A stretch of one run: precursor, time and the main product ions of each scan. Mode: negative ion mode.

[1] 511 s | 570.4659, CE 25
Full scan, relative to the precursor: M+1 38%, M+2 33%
97.4781 100
103.1509 15
152.3198 16
177.9053 16
200.7520 18
201.7701 19
502.9456 17

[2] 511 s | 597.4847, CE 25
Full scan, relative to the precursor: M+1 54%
77.3578 22
97.4744 40
97.4811 100
103.2782 25
122.7288 29
142.4862 26
143.3367 26
353.0934 28
530.5931 27

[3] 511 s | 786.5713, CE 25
78.9576 13
87.0074 22
96.9676 4
152.9949 36
277.2167 8
281.2485 100
283.2635 2
417.2411 53
435.2519 20
699.4974 42
726.5436 3

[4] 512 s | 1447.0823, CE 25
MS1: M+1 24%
83.0947 7
174.8069 7
255.2332 14
257.2270 20
258.2302 10
281.2490 24
301.2175 100
302.2198 26
462.2992 22
523.0269 8
746.5138 37
747.5144 64

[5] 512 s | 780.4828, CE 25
78.9168 9
80.9154 100
84.9591 2
100.9109 3
255.2327 8
352.2780 3
554.4261 3
580.7146 4
580.7938 4
654.8391 3
656.9890 3
707.2081 3

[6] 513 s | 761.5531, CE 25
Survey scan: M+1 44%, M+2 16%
78.9571 30
137.9520 16
152.9948 82
153.0054 12
226.1213 14
227.9249 14
253.2177 22
255.2326 25
256.2360 18
281.2485 36
283.2655 65
284.2679 48
323.9615 15
324.3552 16
366.7083 14
368.9448 14
391.2267 23
399.9361 14
419.2579 33
420.2604 32
673.4810 19
674.4845 100
701.5610 38

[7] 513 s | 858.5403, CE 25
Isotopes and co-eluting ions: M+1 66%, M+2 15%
100.9323 37
115.9195 100
152.9952 3
158.9746 97
160.8918 2
283.2643 2

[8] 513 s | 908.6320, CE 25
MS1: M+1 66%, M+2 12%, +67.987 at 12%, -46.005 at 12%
85.0278 5
89.0228 36
92.9149 4
95.0123 4
97.0280 4
101.0232 46
113.0229 23
119.0339 21
131.0336 5
143.0342 10
161.0448 11
179.0556 25
250.8358 4
255.2342 4
374.8682 4
421.7891 4
538.5209 28
618.9965 4
682.5660 17
700.5687 21
862.6274 100

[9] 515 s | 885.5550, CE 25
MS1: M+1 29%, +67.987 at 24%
112.9843 100
150.1587 3
162.8004 3
180.9719 6
241.0117 4
283.2630 4
303.2336 5
689.5602 11
885.5427 10

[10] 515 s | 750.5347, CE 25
78.9576 5
168.0423 17
227.2012 6
255.2328 6
689.5593 6
690.5646 100

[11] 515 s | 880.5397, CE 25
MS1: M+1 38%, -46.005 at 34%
112.9845 100
170.0365 14
174.9555 34
204.0634 13
281.2476 37
282.2514 44
283.2555 18
329.2491 24
330.2505 45
481.9217 13
580.7382 25
580.8151 20
817.3531 13
820.5749 27

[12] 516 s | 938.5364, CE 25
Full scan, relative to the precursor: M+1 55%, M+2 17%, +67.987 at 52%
112.9844 100
180.9725 6

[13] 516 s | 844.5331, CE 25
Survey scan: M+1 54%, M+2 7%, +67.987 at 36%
112.9843 100
119.9508 3
152.9947 4
196.0750 3
281.2483 4
304.6728 4
808.5131 4

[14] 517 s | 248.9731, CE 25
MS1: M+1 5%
112.9846 1
248.9731 100

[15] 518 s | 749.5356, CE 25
78.9576 5
168.0424 19
255.2326 8
283.2642 8
689.5602 100
749.5306 3

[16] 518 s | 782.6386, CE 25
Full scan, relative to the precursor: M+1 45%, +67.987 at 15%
78.9573 5
93.0970 5
168.0421 20
187.2350 5
210.1103 4
253.2177 17
281.2505 5
580.5747 7
714.5065 10
722.6168 100

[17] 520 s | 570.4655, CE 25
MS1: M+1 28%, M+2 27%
97.4745 59
97.4813 100
132.7246 27
162.7397 33
229.6240 28
274.2697 27
337.2678 34
560.2793 39

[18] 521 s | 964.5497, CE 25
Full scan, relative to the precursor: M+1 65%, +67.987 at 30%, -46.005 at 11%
91.6057 2
97.4744 4
97.4813 8
112.9843 100
152.6901 2
180.9725 8
190.7603 2
222.6212 3
230.4538 3
231.3898 2
311.6801 2

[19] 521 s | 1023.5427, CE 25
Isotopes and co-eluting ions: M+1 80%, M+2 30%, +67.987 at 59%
102.9550 25
112.9842 12
125.8513 8
201.8305 8
241.0121 16
283.2641 20
305.2486 16
342.9044 8
419.2569 10
656.9570 9
790.2678 10
840.7319 12
869.9821 10
887.5662 100

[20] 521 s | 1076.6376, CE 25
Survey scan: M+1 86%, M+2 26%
108.0628 8
144.9451 7
152.9947 16
233.2604 8
281.2483 100
417.2396 53
699.4986 12
873.7216 9
998.6584 99
1032.6311 12

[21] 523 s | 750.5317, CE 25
78.9568 6
109.0335 2
168.0422 17
169.0450 2
179.8112 2
192.1650 2
227.2015 31
255.2330 32
256.2370 3
258.7386 2
283.2637 6
284.2664 4
301.2179 3
302.2204 4
390.6952 2
550.0455 3
666.1505 3
689.5579 8
690.5688 100
734.0239 2
750.5311 7

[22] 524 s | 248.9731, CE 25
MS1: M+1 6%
112.9843 1
248.9731 100

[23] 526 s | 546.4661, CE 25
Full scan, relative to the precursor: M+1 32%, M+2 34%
80.7113 18
85.0929 19
97.4763 100
133.7179 20
326.9529 19
331.3753 18

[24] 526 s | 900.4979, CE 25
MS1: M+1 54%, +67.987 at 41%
84.9485 4
112.9844 30
118.1121 4
168.1733 4
176.7820 4
241.0103 4
259.2433 8
281.2485 40
303.2331 100
329.2483 10
453.8055 4
478.2932 14
584.5635 5
639.4155 6
678.6392 4
764.5247 70
789.7911 4
832.5097 6

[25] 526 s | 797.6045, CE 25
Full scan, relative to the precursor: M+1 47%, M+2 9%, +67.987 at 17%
81.9551 2
241.2172 48
288.2927 100
288.3260 2
466.2952 4
737.5821 33

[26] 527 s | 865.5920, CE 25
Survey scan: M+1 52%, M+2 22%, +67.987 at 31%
97.4799 6
112.9844 100

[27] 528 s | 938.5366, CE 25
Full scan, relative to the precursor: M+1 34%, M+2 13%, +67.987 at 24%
111.1517 6
112.9843 100
124.8301 6
361.8980 8
768.3837 7

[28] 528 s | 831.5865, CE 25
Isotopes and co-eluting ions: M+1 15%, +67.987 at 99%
142.9487 30
173.8791 29
261.8450 31
279.2336 74
280.2378 100
281.2446 88
282.2499 59
408.1180 30
414.9424 36
771.5573 69

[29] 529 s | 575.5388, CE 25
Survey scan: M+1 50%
97.9934 4
174.0816 4
241.2171 5
244.2650 6
266.2492 13
282.2430 6
394.2035 4
481.5121 9
499.5169 6
529.5338 100
573.2992 4

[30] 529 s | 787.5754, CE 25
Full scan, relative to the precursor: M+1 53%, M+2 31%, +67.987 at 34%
78.9569 5
152.9946 11
241.2171 34
281.2488 6
282.2514 5
283.2639 7
284.2668 6
288.2602 4
288.2926 100
322.3496 2
417.2411 3
418.2449 2
419.2563 4
420.2599 2
466.2941 3
700.4976 13
737.5830 34

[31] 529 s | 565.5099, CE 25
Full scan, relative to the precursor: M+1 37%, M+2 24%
110.0724 72
123.9721 79
128.0751 60
230.8430 100
253.8971 62
254.0402 65
289.3475 62
349.8533 74

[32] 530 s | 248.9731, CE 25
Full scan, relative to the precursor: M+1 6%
248.9194 1
248.9731 100
249.0265 1

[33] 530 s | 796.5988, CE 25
168.0415 2
241.2172 37
287.2863 100
466.2939 5
736.5763 35

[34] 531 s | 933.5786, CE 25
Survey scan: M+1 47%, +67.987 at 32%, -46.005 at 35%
112.9844 100
180.9722 7

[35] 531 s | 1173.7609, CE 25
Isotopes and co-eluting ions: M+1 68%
153.1852 3
218.9348 3
230.8842 3
257.1552 13
415.0583 4
622.6168 3
1173.7588 100

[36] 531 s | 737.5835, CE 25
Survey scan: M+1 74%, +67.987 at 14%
168.0423 3
241.2171 35
288.2927 100
466.2935 5
737.5829 16

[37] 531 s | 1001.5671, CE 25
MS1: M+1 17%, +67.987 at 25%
112.9844 100
147.9874 4
180.9724 7
305.8262 5
580.6279 5
580.7214 11
580.8021 11
797.6734 5
868.1639 5

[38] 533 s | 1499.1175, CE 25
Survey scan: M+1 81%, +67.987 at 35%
82.9475 5
124.9315 3
128.0518 3
184.1341 4
229.1946 7
283.2430 36
327.1945 7
327.2330 100
342.1523 3
418.2728 8
436.2837 24
712.4799 4
746.5113 81
834.7132 4
1051.2516 4
1491.0991 5

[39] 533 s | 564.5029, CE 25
83.6297 18
97.4734 39
97.4799 100
130.4062 18
156.2463 21
230.5050 18
262.8251 19

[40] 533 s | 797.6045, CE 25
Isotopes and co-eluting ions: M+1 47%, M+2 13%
81.9552 2
168.0419 2
241.2171 36
288.2926 100
466.2939 5
737.5829 34

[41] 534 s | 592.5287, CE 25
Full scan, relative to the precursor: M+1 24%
87.7146 17
88.6165 18
96.2320 21
97.4787 100
109.4454 17
113.2980 19
113.4542 19
128.8582 18
149.8008 20
188.2839 18
213.0258 17
218.6636 20

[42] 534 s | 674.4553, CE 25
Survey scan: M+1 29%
75.9785 7
87.9231 25
90.9076 7
103.9189 75
123.9452 16
124.8707 8
141.9589 10
157.9540 9
159.9338 20
162.9330 9
177.9565 19
185.9491 27
196.9024 7
275.9263 8
343.1817 23
383.1757 68
401.1873 12
433.9700 9
534.4232 18
555.4623 8
564.3965 8
566.4122 10
582.4452 14
614.4369 15
628.4468 83
629.4591 13
630.4706 14
674.4534 100

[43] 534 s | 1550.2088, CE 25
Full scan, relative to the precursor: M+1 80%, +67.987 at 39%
81.9549 4
83.3067 2
95.1362 2
95.3684 2
97.4754 4
97.4818 5
115.1675 2
241.2168 34
287.2875 3
288.2926 100
324.3224 2
364.0273 2
466.2941 6
513.3608 3
692.4121 2
737.4553 4
737.5835 71
1514.5288 3

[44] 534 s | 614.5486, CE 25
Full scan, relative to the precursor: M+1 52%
83.8653 28
84.0070 100
200.1692 29
399.6797 28

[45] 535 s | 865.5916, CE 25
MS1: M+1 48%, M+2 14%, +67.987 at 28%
97.4790 2
112.9844 100

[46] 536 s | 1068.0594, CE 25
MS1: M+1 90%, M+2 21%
555.5302 13
586.4297 2
768.3027 2
1050.0388 2
1068.0586 100

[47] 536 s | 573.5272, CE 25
97.4748 100
97.4810 94
108.4259 42
324.7359 48
527.5192 99

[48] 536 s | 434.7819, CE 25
153.8181 78
168.0290 100
245.8815 83
261.2911 87

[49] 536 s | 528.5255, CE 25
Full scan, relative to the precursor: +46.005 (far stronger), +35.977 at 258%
223.2065 12
240.2328 17
241.2181 9
243.2599 17
266.2203 3
266.2491 68
266.2715 1
269.2759 17
272.2870 2
282.2450 12
304.3103 2
320.0930 1
346.6623 1
368.6646 2
480.5063 5
496.4998 11
498.5168 17
506.6937 2
528.5270 100

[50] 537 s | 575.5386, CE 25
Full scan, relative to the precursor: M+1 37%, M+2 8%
154.0536 7
266.2498 13
442.4611 8
497.5018 10
529.5325 100

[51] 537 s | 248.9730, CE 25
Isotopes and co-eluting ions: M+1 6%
248.9196 1
248.9732 100
249.0160 1
249.0267 1

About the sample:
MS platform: Thermo Q Exactive Orbitrap
Method: negative ion mode
Run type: pooled QC
Sample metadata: material: Renal cancer cells (RCC4); sample source: Renal cancer cells (RCC4) Factor Value[Ion
Dataset: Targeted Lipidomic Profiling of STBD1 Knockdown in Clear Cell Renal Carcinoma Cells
